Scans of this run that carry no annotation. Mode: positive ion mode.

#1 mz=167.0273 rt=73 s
79.9477|4.74
80.0204|6.37
80.9476|6.21
82.9424|7.03
83.0594|8.83
84.9590|100.00
93.9889|6.37
103.0514|4.57
107.0815|4.90
108.0654|6.70
119.0725|7.35
120.0820|13.89
120.9823|6.54
121.0840|8.98
127.9589|6.70
128.9518|6.86
141.1050|5.23
146.9451|5.72
149.0191|10.62

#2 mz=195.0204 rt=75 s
82.9550|7.00
89.9383|5.00
94.0638|5.50
98.0568|8.17
102.9450|5.00
103.9382|7.83
105.0469|5.50
107.0480|41.67
108.0517|7.00
112.0439|9.00
116.9666|8.67
118.9217|5.83
118.9419|15.16
120.0777|7.33
135.0443|100.00
136.0458|36.84
142.9911|7.67
146.9758|8.00
148.9882|5.17
150.9377|6.17
153.0648|5.50
154.0753|8.00
156.9767|5.00
168.9247|5.33
170.9426|4.83
176.9337|5.00
177.1451|8.83
186.9349|7.00

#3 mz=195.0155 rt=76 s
83.9405|8.11
90.9464|5.82
98.0587|9.17
100.9680|5.82
100.9939|7.76
105.0163|7.93
107.0480|32.81
107.9497|6.88
108.0521|13.05
116.9645|7.41
117.9285|9.70
118.9423|5.82
124.1127|5.11
133.9444|6.00
134.9198|7.76
135.0438|100.00
136.0483|7.23
146.9726|6.52
151.9632|5.82
152.9066|8.64
154.0721|4.23
154.9379|4.59
162.0785|5.82
162.9203|6.35
164.9568|8.47
169.1300|6.35
174.9704|3.70
183.9164|5.64

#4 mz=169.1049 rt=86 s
84.9607|100.00
85.9631|5.15
86.0625|10.30
86.9591|9.11
96.0793|9.50
96.9391|6.93
97.0086|9.50
102.9462|6.54
102.9688|14.06
108.0673|7.32
121.0744|6.54
122.0730|6.34
124.0059|5.94
124.9265|4.16
136.9602|7.72
159.9835|7.92
161.9576|6.93

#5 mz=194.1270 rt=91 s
77.0377|9.52
84.9592|14.93
86.9513|6.34
98.0629|7.84
100.9717|5.22
102.9712|10.63
107.0476|74.46
108.0572|8.21
110.9389|7.09
116.9641|6.71
118.9407|8.58
123.0784|7.46
128.9379|8.77
129.9436|8.02
131.9638|7.09
132.0004|4.66
132.9560|4.48
135.0444|100.00
136.0529|9.52
137.0547|11.94
140.0309|6.90
144.9590|6.53
146.9566|5.41
154.0716|5.97
154.9646|9.14
172.9501|7.46
175.0181|5.41
184.9371|8.21

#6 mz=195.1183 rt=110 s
78.0426|8.01
84.9614|5.84
91.0529|6.01
98.0612|19.53
98.9735|5.51
105.0469|7.68
107.0494|39.58
108.0500|13.18
112.9582|7.34
112.9873|6.68
115.9778|7.34
116.9651|8.85
131.0043|9.01
135.0449|100.00
135.0902|7.01
136.0480|12.02
141.1440|7.01
148.0089|6.68
149.9042|5.18
156.0322|6.01
170.9252|6.34
188.9281|4.68

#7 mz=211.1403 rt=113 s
84.9598|100.00
88.9518|7.43
114.0927|26.29
122.9656|10.28
125.9601|6.48
125.9852|14.10
131.9762|9.33
134.9394|4.19
140.9621|8.76
150.9638|6.67
153.0636|8.57
154.0682|4.57
155.1547|7.81
158.9244|10.10
166.1250|9.14
168.9338|7.05
173.0132|5.91
176.9783|7.24
178.1877|6.09
184.9650|7.24
186.9906|7.24
196.8728|6.48
211.1432|9.91

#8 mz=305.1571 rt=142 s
91.0528|8.18
99.9847|7.82
114.0648|6.54
119.0825|7.28
137.0067|10.18
143.8625|6.00
149.0118|7.28
164.9850|7.64
166.0866|7.28
167.0033|6.37
175.0518|6.18
189.0435|7.09
194.9497|7.82
199.0091|9.82
212.9147|9.27
214.9591|7.09
226.9339|7.28
230.8738|7.28
231.8961|5.64
245.8962|7.45
254.9480|7.28
265.9133|7.64
266.2092|5.82
280.9946|6.91
284.0381|8.00
285.0766|7.28
292.8198|9.45
305.1581|100.00

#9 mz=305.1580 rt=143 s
129.0984|8.54
149.0135|8.92
154.0457|7.97
166.8663|9.68
180.0987|7.02
191.0229|9.11
191.9285|12.15
194.9479|13.10
196.1006|6.45
199.0702|10.63
209.9361|6.64
214.0244|7.97
214.8953|8.73
215.9359|9.48
218.9545|7.78
228.9185|7.02
230.9600|6.64
231.0000|10.63
236.9090|9.48
239.8946|7.21
243.8858|12.15
244.0335|7.59
254.9701|9.30
256.8917|5.69
269.0703|11.96
276.9025|8.73
280.9439|6.64
305.1575|100.00

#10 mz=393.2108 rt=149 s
84.0824|11.83
115.0045|6.11
149.0121|5.73
154.0559|4.32
160.8983|6.49
185.0222|6.62
193.0307|4.71
195.0351|5.09
207.9731|5.47
208.0038|4.32
214.9480|4.83
235.0300|5.85
241.8775|7.12
263.9353|5.09
275.0205|6.36
277.8889|8.78
281.9639|6.62
290.3471|5.09
301.9422|6.11
303.1025|6.11
304.9391|5.09
308.8701|8.01
331.9337|5.60
339.0938|4.96
340.1156|4.20
345.2127|5.85
357.2839|5.34
393.2102|100.00

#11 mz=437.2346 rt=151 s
83.0631|8.11
84.0431|9.48
84.0784|6.73
119.0730|7.42
149.0084|7.07
152.9857|7.24
166.0878|5.86
177.9660|6.03
181.0175|6.90
203.0495|7.59
209.0336|8.11
212.9187|6.90
214.9215|6.73
217.0779|7.59
221.0119|6.03
261.0305|7.24
265.0198|8.28
268.0131|7.59
269.0197|6.55
269.9310|9.66
272.9388|9.31
298.9396|7.24
308.8220|9.31
318.9672|8.97
329.8926|10.17
335.8459|8.62
354.9194|7.59
437.2384|100.00

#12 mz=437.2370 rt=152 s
81.9599|9.39
134.9447|11.83
140.0674|14.49
146.0584|8.57
151.0087|7.35
151.9557|8.16
182.0303|10.21
186.1512|9.59
186.9287|8.37
204.8892|8.16
209.8995|7.55
214.8717|7.55
218.0099|10.00
218.9109|9.39
224.9369|8.16
244.9779|8.78
263.9869|13.06
279.0059|7.76
299.9202|10.41
322.9775|9.59
326.9115|14.09
328.9039|17.96
342.9084|10.41
349.7815|7.96
350.4029|9.39
360.0407|11.43
398.1354|9.80
437.2358|100.00

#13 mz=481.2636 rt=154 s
104.0564|7.04
129.1024|13.77
154.9239|5.48
175.0819|7.04
194.9305|6.57
200.8890|7.04
207.9646|5.32
230.9965|7.20
235.9068|8.14
247.0565|5.16
263.0052|8.14
270.1553|5.63
272.0439|5.48
283.0550|5.95
305.9097|7.51
312.9143|6.73
315.0150|5.16
324.8803|8.61
348.8657|6.10
348.9394|5.32
387.7763|5.48
396.9169|6.26
397.4166|5.79
410.0099|6.10
426.2831|5.48
431.8400|6.41
435.3474|5.48
481.2593|100.00

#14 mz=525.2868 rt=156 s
164.9152|7.98
172.8858|10.98
209.0741|7.18
240.8693|6.38
242.1532|8.98
245.0195|8.39
247.9362|7.98
249.2025|10.58
252.9234|10.78
264.9428|8.98
267.0840|6.99
272.0531|6.19
308.8774|8.39
311.9045|9.38
315.0101|6.99
334.0457|7.78
336.1891|7.18
336.3751|7.18
347.0059|8.98
383.8352|7.18
408.9279|12.77
416.8730|16.56
422.9602|6.99
429.9947|9.38
432.1115|6.38
475.1269|9.18
478.7493|8.58
525.2908|100.00

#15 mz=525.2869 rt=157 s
84.0433|11.88
85.0851|9.05
111.0302|12.92
155.1138|10.60
192.9179|9.05
225.0461|9.56
233.8816|13.95
236.9792|12.40
242.1305|13.70
271.1550|9.56
279.0948|9.56
285.9302|9.30
303.1124|10.33
305.1378|9.56
306.0702|10.08
315.2929|13.70
338.0219|12.40
344.9592|10.08
351.4244|16.80
371.0768|11.11
402.0751|15.76
410.9206|10.33
412.4203|15.50
420.9535|10.08
426.9444|11.88
450.3096|9.56
454.5079|12.40
525.2879|100.00

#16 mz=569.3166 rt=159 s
84.0831|10.68
110.0708|8.12
129.1056|8.97
178.0561|8.12
182.0804|7.48
198.1316|10.04
202.9635|7.90
243.0155|9.83
251.9507|7.69
257.8394|7.26
281.9171|8.33
282.9804|6.84
298.8688|10.25
308.9927|8.97
317.9940|7.26
320.0883|7.48
348.9041|7.26
368.8251|9.83
384.8868|7.90
388.9455|9.83
390.8241|10.04
415.3044|10.68
430.9834|10.25
436.6839|11.11
444.3197|8.76
463.4006|7.26
558.9829|7.90
569.3157|100.00

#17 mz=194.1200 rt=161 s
88.9703|12.90
90.9035|4.76
91.0524|18.25
92.8969|4.17
102.9889|8.73
105.0735|6.55
107.0501|48.61
107.9310|9.33
108.0533|24.21
122.0203|9.33
125.9353|9.72
125.9848|10.31
133.0889|6.95
134.8419|4.96
135.0447|100.00
136.0463|12.90
166.9855|5.55
186.9361|7.14

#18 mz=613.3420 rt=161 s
84.0448|16.63
84.0711|10.58
93.0460|9.50
130.9948|8.86
157.0803|9.07
219.1584|9.50
278.1494|10.58
278.9481|8.64
290.1464|11.88
298.9305|10.58
301.8837|8.42
305.9899|14.90
330.9163|12.10
354.1594|11.88
396.9105|9.50
401.2640|8.86
431.8894|10.58
442.9204|10.58
452.0021|11.66
452.8551|8.64
454.0030|9.07
455.2373|8.86
457.7336|9.07
484.2872|8.42
497.9576|13.82
558.0024|11.02
564.8806|10.15
613.3422|100.00

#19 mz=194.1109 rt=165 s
84.9585|10.08
87.0423|7.04
98.0603|5.52
102.9692|5.39
105.0711|17.26
106.0751|4.14
107.0486|21.83
114.9165|4.83
117.9669|3.18
119.0008|6.35
128.9228|5.66
132.9087|5.52
135.0444|100.00
136.0440|5.39
141.0576|3.73
152.9561|5.66
153.0999|4.14
153.1379|4.70
159.9668|3.18
182.9995|6.08
184.9294|6.08
188.9187|5.66

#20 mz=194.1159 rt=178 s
79.0544|5.89
82.9372|8.61
84.9618|7.25
88.0110|4.83
107.0483|35.64
107.9314|6.04
109.0592|5.44
125.0152|4.53
132.9528|4.38
133.9707|5.59
135.0446|100.00
136.0478|12.08
136.9359|6.65
152.1094|7.10
153.0433|4.38
160.9147|6.19
194.1169|12.68

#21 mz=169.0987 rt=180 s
80.9440|8.50
84.9583|100.00
88.9581|13.43
97.0642|7.83
98.0565|13.20
98.9734|9.84
106.0420|16.11
107.0491|4.92
112.9894|6.71
122.0737|7.39
123.0773|6.93
125.0827|10.52
125.9824|18.35
131.0012|9.17
133.0075|6.93
136.9293|7.16
148.0156|5.82
152.9525|8.72

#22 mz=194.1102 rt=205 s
80.9381|4.99
81.0321|3.12
84.9593|11.70
101.9519|7.64
104.9616|4.06
105.0709|4.99
107.0483|65.23
115.0545|5.30
134.9408|3.12
135.0436|100.00
136.0478|5.77
136.9557|4.68
140.9489|5.46
147.9546|5.62
156.9905|4.37
163.0651|4.37
180.9344|6.87

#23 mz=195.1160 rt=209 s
84.9602|4.30
96.0330|7.06
98.9752|4.65
107.0508|67.14
112.0779|5.85
119.9609|6.37
128.9828|6.37
130.9321|5.68
131.0028|8.95
131.0880|9.12
135.0084|5.85
135.0445|100.00
136.0497|13.09
139.8854|6.71
141.1403|9.99
146.0618|11.19
147.9581|5.68
149.0126|4.13
149.1097|9.30
150.9426|5.16
155.0378|6.88
158.9878|6.37
164.9833|7.92
172.9711|5.51
175.9895|3.96

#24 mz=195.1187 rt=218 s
82.0627|6.02
91.0545|4.94
98.0585|4.22
98.9728|4.22
104.1053|7.23
107.0500|39.04
111.9396|7.11
120.0132|5.90
124.1097|3.25
125.9386|4.34
128.9665|3.61
135.0432|100.00
138.9694|3.25
144.9451|4.82
154.0740|4.46
156.9566|5.78
158.0237|3.85
165.1491|4.22
174.9745|3.85
176.0938|5.90

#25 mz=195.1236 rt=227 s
91.0533|8.36
99.0653|5.87
101.9402|7.12
105.0674|6.76
107.0479|64.94
112.9927|7.12
114.9407|11.39
123.0328|7.12
129.9469|8.18
130.8924|6.41
131.0072|6.05
133.0387|7.29
134.0572|6.23
134.8926|6.41
134.9453|8.01
134.9974|5.87
135.0434|100.00
136.0466|6.59
164.9787|7.29
165.0438|12.10
168.9709|3.92
169.1262|4.45

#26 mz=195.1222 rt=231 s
84.9367|12.40
95.0506|9.23
98.9866|18.99
107.0492|96.58
108.0527|27.44
112.9914|9.23
133.0762|6.86
134.9911|7.12
135.0439|100.00
135.1411|6.34
136.0476|10.82
136.9299|9.76
138.9633|12.93
143.0124|12.93
143.9667|9.50
143.9970|9.50
150.9352|8.97
151.9752|10.29
158.9769|6.86
161.0112|6.60
174.9724|8.18
179.9774|11.08

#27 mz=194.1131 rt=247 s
79.0526|5.98
99.0016|11.11
107.0485|47.00
108.0526|7.26
114.9680|7.05
116.9977|6.84
123.0448|11.96
133.0638|11.11
135.0439|100.00
137.0143|6.84
150.0804|7.05
152.9371|6.41
162.8999|6.41
168.0386|7.90
180.0143|7.48

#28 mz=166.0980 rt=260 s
84.9606|100.00
85.9640|4.55
91.0517|7.40
100.0410|9.30
102.9707|7.02
103.0531|11.00
120.0791|15.37
124.0889|9.11
125.0925|8.54
130.9863|8.16
146.9376|9.30
149.0145|7.40
156.9589|6.26

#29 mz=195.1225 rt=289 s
74.9755|4.59
76.9261|3.87
91.0575|7.46
98.0600|9.04
98.9516|7.03
107.0516|14.92
108.0538|6.88
114.9656|7.17
116.9972|4.73
122.0858|5.16
124.1100|4.73
132.9069|6.46
135.0446|100.00
135.0952|8.89
136.0482|4.16
137.0539|4.88
154.0192|6.46
156.9604|6.60
161.9588|6.60
162.0730|5.60
170.0163|4.73

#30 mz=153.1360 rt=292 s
82.0624|3.78
85.0396|8.65
96.0800|14.60
118.9279|5.94
135.0521|5.04
146.0887|7.57
153.1394|100.00

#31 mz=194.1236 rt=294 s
81.0708|4.71
97.0310|6.52
103.9270|6.66
107.0484|64.65
108.0509|4.99
112.9915|8.32
114.9181|5.41
120.9551|7.77
120.9989|5.13
130.0105|5.55
132.9226|4.44
135.0439|100.00
136.0496|14.01
150.0528|4.02
162.0837|3.74
171.0302|4.30
185.0463|6.79

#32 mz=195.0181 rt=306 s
81.0728|8.31
100.0727|4.84
107.0493|30.79
123.0676|8.31
133.0311|6.05
134.0981|6.23
135.0442|100.00
136.0420|12.98
137.1049|7.27
139.0855|4.84
142.9688|6.40
143.9883|6.40

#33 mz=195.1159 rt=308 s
78.9840|8.18
84.9598|7.23
98.0581|7.07
107.0492|56.74
118.9412|7.70
124.0578|5.35
133.0615|6.45
135.0439|100.00
136.0527|17.61
144.9308|5.03
174.9359|5.98
178.9755|5.19

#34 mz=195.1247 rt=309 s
105.0722|5.36
107.0492|76.27
135.0436|100.00
136.0453|16.91
136.0967|6.83
142.0633|6.02
149.0994|7.81
152.0323|7.81

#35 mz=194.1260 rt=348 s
90.9635|5.53
96.0530|6.15
99.0032|8.81
101.9495|9.22
107.0484|26.86
108.0524|5.53
120.0512|6.56
135.0450|100.00
136.0426|5.94
138.0099|8.61
142.9997|7.58
152.1112|7.99
169.1335|6.56
170.9682|8.20
170.9971|8.20
188.9742|7.58

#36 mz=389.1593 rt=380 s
84.0822|13.35
91.0553|32.74
132.9897|8.56
137.0446|6.30
182.9456|13.85
184.8987|14.61
211.0269|38.55
211.0659|13.60
212.0264|9.57
229.0355|55.18
230.0379|12.60
237.0556|12.84
247.0457|100.00
248.0577|10.08
249.0502|10.08
252.0477|9.83
269.0416|8.56
270.0488|7.06
271.0272|10.08
287.0520|52.15
288.0466|17.63
305.0713|17.38
307.0465|8.81
318.1130|7.56
323.0779|27.95
324.0723|18.64
325.0510|6.30
355.2078|10.33

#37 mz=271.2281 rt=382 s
83.0838|40.18
121.0882|41.16
127.1097|40.18
133.9813|20.58
186.2232|100.00
187.2300|48.02
213.1105|47.04
236.0511|47.04
242.2526|27.44
254.2510|50.00

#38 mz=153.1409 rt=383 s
82.0635|7.29
84.0634|10.60
96.0797|26.93
97.0738|7.29
111.0844|8.61
126.1130|5.30
137.0737|7.51
137.1108|9.27
151.0848|8.61
153.1385|100.00

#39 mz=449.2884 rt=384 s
90.9747|5.30
122.9371|8.03
128.9525|22.42
142.9427|8.18
191.1029|7.28
282.1643|6.97
313.1209|5.00
315.1807|3.94
360.0092|4.54
374.0266|5.91
377.2721|6.97
380.2442|4.85
391.2818|4.85
447.2125|3.33
447.2734|5.30
447.3466|5.45
449.2881|100.00

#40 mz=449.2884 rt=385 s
109.1043|2.59
114.0294|2.30
127.0394|2.59
128.9609|4.78
137.0781|1.59
142.0664|1.36
156.0796|2.24
184.8879|2.01
188.0634|3.12
189.0695|2.01
292.1784|2.06
361.0294|1.36
363.0250|1.42
378.1920|4.01
386.2564|1.42
446.7679|2.24
446.9909|1.95
447.3129|2.01
449.2882|100.00

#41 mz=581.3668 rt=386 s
85.1013|9.68
91.9842|9.91
128.9535|11.98
174.9562|5.30
242.8568|12.45
251.1738|12.67
262.1523|10.14
284.8483|6.22
311.1254|16.59
324.1915|7.37
379.1860|5.30
395.0187|7.37
412.2927|8.06
446.2220|9.22
513.1890|6.45
565.3106|4.84
579.3182|8.98
579.8560|7.84
581.3622|100.00

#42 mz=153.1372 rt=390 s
96.0810|7.28
110.0714|10.47
123.0683|5.46
153.1380|100.00

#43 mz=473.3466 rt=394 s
80.9457|4.41
90.9758|7.31
124.0859|6.18
148.9294|5.30
191.1399|5.93
200.9507|26.61
205.1157|4.92
214.0400|4.41
237.1090|4.03
246.8658|5.67
256.2655|3.15
269.0714|3.03
326.1760|5.17
334.9864|7.31
347.2475|2.77
471.3187|7.69
471.4314|4.03
473.3456|100.00

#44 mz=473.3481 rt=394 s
81.0704|6.67
123.0239|8.83
123.0776|4.68
200.9532|26.32
226.9496|5.22
250.0000|5.04
298.1328|10.09
339.1605|4.50
345.2376|6.12
358.0443|5.22
390.0080|4.32
430.3032|5.76
462.7904|12.98
473.3430|100.00

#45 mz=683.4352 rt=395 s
140.9670|8.11
205.0383|4.83
226.9462|5.86
245.1079|5.00
252.8867|8.28
256.0656|4.31
286.9922|6.03
295.1188|7.07
295.2104|12.41
313.1491|8.28
328.8156|5.34
342.8684|6.55
345.2411|8.80
355.2757|6.21
391.9492|5.34
411.0965|5.17
418.7902|5.34
437.0770|9.83
477.2062|6.38
481.1511|7.07
549.2775|8.28
556.9721|4.48
613.2592|5.17
634.7884|4.48
679.4523|6.55
681.3563|5.69
681.4620|5.17
683.4333|100.00

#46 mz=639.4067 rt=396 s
120.0012|8.03
158.9672|9.05
174.9715|8.23
194.9863|11.52
198.9811|6.99
200.9529|18.93
226.9544|20.98
229.9807|6.79
252.8610|7.41
283.2610|6.17
310.9218|6.59
339.2130|6.59
352.8232|4.94
458.1468|7.20
458.8577|4.11
482.9900|6.99
501.0048|6.38
503.0059|8.23
553.3018|5.97
574.3767|9.05
579.3554|4.73
582.4863|7.41
607.3937|4.73
608.3893|10.70
611.6665|5.15
637.1331|9.47
637.4428|6.59
639.4077|100.00

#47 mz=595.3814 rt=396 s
90.9776|8.86
101.0701|10.02
135.0579|7.69
161.0170|9.79
182.9322|7.69
184.8940|6.52
185.8913|16.78
200.9505|20.04
252.8761|26.34
258.9117|13.76
265.0085|9.33
273.1388|5.59
276.1141|13.76
293.1459|10.02
318.7698|7.23
321.1825|8.39
321.9514|6.76
326.8971|11.19
377.2674|8.86
388.8520|11.89
431.2349|6.99
445.3043|7.69
490.1553|5.83
555.3035|7.46
559.8259|14.45
562.3836|10.02
592.2316|6.99
595.3810|100.00

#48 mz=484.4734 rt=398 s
80.9482|4.70
81.0701|4.86
83.0624|5.64
88.0742|19.43
97.0997|7.06
98.1055|6.27
139.1158|5.64
200.2021|9.09
208.0650|4.86
212.2367|7.21
227.2018|5.49
228.2091|5.64
228.2346|85.89
228.9103|5.02
229.2360|38.87
246.2389|10.82
247.2354|6.59
255.2294|11.13
256.2638|25.24
257.0726|10.82
257.2675|13.48
283.2632|100.00
284.2698|23.35
295.1848|7.21
302.8015|5.02
415.0869|6.27
481.2592|6.11
484.4672|70.56

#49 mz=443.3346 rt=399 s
128.9539|14.37
184.8907|10.18
193.1254|8.18
213.1133|10.78
253.9467|7.59
255.7788|5.19
263.8658|8.98
297.2378|8.58
377.2478|13.57
385.1962|7.18
393.1961|5.79
408.1352|4.99
427.2354|7.78
441.1996|4.99
443.3310|100.00

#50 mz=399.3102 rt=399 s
81.0700|5.63
83.0856|7.34
94.0757|12.46
128.9522|12.96
185.8833|6.31
191.0687|6.31
328.2150|6.99
343.2354|7.17
357.1430|5.46
361.2315|5.80
385.1708|6.82
397.2904|15.53
399.3072|100.00

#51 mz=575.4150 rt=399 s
128.9493|4.53
131.0677|6.88
158.9619|19.92
193.0815|3.62
200.9514|13.77
247.1493|6.70
252.8738|6.70
260.8737|4.89
282.2746|7.24
300.9824|5.62
303.1344|6.16
309.1904|6.16
346.7973|5.98
377.2530|7.79
414.7854|4.71
422.1934|6.16
458.8716|6.34
514.9719|5.07
517.3654|6.70
573.2112|4.71
575.4153|100.00

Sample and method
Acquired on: maXis
Run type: blank
Method: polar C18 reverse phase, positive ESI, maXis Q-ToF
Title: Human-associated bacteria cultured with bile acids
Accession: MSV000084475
